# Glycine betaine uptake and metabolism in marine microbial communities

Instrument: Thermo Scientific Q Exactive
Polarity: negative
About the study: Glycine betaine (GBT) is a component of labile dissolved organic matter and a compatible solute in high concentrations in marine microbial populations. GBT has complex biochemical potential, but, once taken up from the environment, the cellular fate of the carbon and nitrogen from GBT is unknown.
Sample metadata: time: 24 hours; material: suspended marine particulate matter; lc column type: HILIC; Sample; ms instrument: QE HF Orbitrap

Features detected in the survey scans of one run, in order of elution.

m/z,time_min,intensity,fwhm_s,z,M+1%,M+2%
92.0494,16.45,2.0e5,51,-,-,-
171.1383,16.45,1.2e5,11,-,-,-
133.0507,16.46,5.7e5,3,-,-,-
173.0825,16.46,3.0e5,5,-,-,-
120.0556,16.48,9.0e5,13,-,-,-
121.0508,16.48,7.8e5,8,-,-,-
134.0349,16.48,7.4e5,10,-,-,-
150.0663,16.48,6.5e5,20,-,-,-
105.0446,16.48,6.1e5,9,-,-,-
175.0618,16.48,5.2e5,9,-,-,-
186.0779,16.48,4.9e5,7,-,-,-
189.0775,16.48,4.5e5,6,-,-,-
147.0666,16.48,3.2e5,14,-,-,-
119.0239,16.48,3.1e5,10,-,-,-
133.0396,16.48,3.0e5,8,-,-,-
146.0350,16.48,2.3e5,11,-,-,-
171.0668,16.50,9.4e5,6,-,-,-
130.0400,16.50,8.8e5,6,-,-,-
118.0399,16.50,8.6e5,6,-,-,-
157.0511,16.50,7.7e5,8,-,-,-
133.0509,16.50,4.9e5,8,-,-,-
172.0621,16.50,4.1e5,6,-,-,-
187.0619,16.50,3.8e5,4,-,-,-
89.0133,16.50,3.6e5,7,-,-,-
162.0664,16.50,3.4e5,7,-,-,-
116.0243,16.50,3.3e5,8,-,-,-
121.0396,16.50,3.2e5,31,-,-,-
144.0557,16.50,3.2e5,6,-,-,-
216.0886,16.50,3.2e5,6,-,-,-
190.0728,16.50,3.1e5,10,-,-,-
210.0782,16.50,2.7e5,4,-,-,-
225.0891,16.50,2.4e5,7,-,-,-
184.0621,16.50,2.3e5,8,-,-,-
200.0937,16.50,1.9e5,5,-,-,-
164.0456,16.50,1.7e5,5,-,-,-
213.0885,16.50,1.6e5,5,-,-,-
185.0826,16.50,1.6e5,5,-,-,-
200.0571,16.50,1.3e5,9,-,-,-
60.9743,16.51,1.6e5,16,-,-,-
135.0302,16.51,1.0e5,9,-,-,-
108.0191,16.53,4.1e5,8,-,-,-
60.9569,16.53,3.0e5,14,-,-,-
105.9347,16.53,1.5e5,15,-,-,-
129.0295,16.53,1.1e5,17,-,-,-
154.0611,16.53,1.1e5,8,-,-,-
94.9919,16.53,9.5e4,17,-,-,-
164.0821,16.54,1.5e5,16,-,-,-
128.0342,16.54,1.2e5,17,-,-,-
60.8695,16.56,7.3e5,8,-,-,-
108.0555,16.57,1.9e5,41,-,-,-
84.0191,16.57,1.6e5,15,-,-,-
117.0184,16.57,1.6e5,14,-,-,-
63.9994,16.57,1.6e5,7,-,-,-
61.0016,16.59,6.8e5,7,-,-,-
60.9800,16.59,1.7e5,14,-,-,-
141.0004,16.61,8.9e4,11,-,-,-
61.0166,16.62,7.8e5,5,-,-,-
227.8905,16.62,2.3e5,98,-,-,-
101.0232,16.62,1.9e5,34,-,-,-
188.9538,16.62,1.9e5,23,-,-,-
61.0367,16.62,1.6e5,8,-,-,-
76.0027,16.64,4.1e5,14,-,-,-
61.0268,16.64,3.4e5,18,-,-,-
113.0345,16.64,2.0e5,11,-,-,-
134.0714,16.64,1.9e5,18,-,-,-
96.0079,16.64,1.8e5,31,-,-,-
140.0455,16.64,1.8e5,13,-,-,-
164.0456,16.64,1.6e5,43,-,-,-
100.0028,16.64,1.5e5,11,-,-,-
72.9919,16.64,1.3e5,6,-,-,-
110.0430,16.64,1.2e5,6,-,-,-
61.0074,16.65,1.4e5,6,-,-,-
60.9569,16.67,2.7e5,8,-,-,-
162.9591,16.67,1.4e5,12,-,-,-
88.0391,16.67,9.4e4,6,-,-,-
60.9667,16.70,9.3e5,4,-,-,-
339.9042,16.70,1.7e5,47,-,-,-
129.0911,16.70,1.3e5,13,-,-,-
171.1382,16.70,1.2e5,9,-,-,-
61.0173,16.71,4.2e5,6,-,-,-
198.0780,16.71,3.5e5,30,-,-,-
60.9564,16.71,3.5e5,13,-,-,-
160.0620,16.71,2.0e5,17,-,-,-
60.9787,16.71,1.9e5,11,-,-,-
191.0933,16.71,1.9e5,30,-,-,-
154.0614,16.71,1.4e5,8,-,-,-
166.0534,16.71,1.0e5,7,-,-,-
157.0115,16.73,1.1e5,11,-,-,-
190.9741,16.73,1.0e5,7,-,-,-
60.9667,16.76,8.4e5,4,-,-,-
61.0267,16.76,2.8e5,18,-,-,-
172.0066,16.76,7.6e4,6,-,-,-
60.8695,16.78,6.6e5,9,-,-,-
85.0283,16.78,1.3e5,8,-,-,-
66.0085,16.79,6.9e5,10,-,-,-
65.9972,16.79,4.5e5,10,-,-,-
272.9243,16.79,1.4e5,14,-,-,-
150.0299,16.79,1.2e5,18,-,-,-
162.9592,16.81,1.1e5,8,-,-,-
198.9553,16.81,1.0e5,8,-,-,-
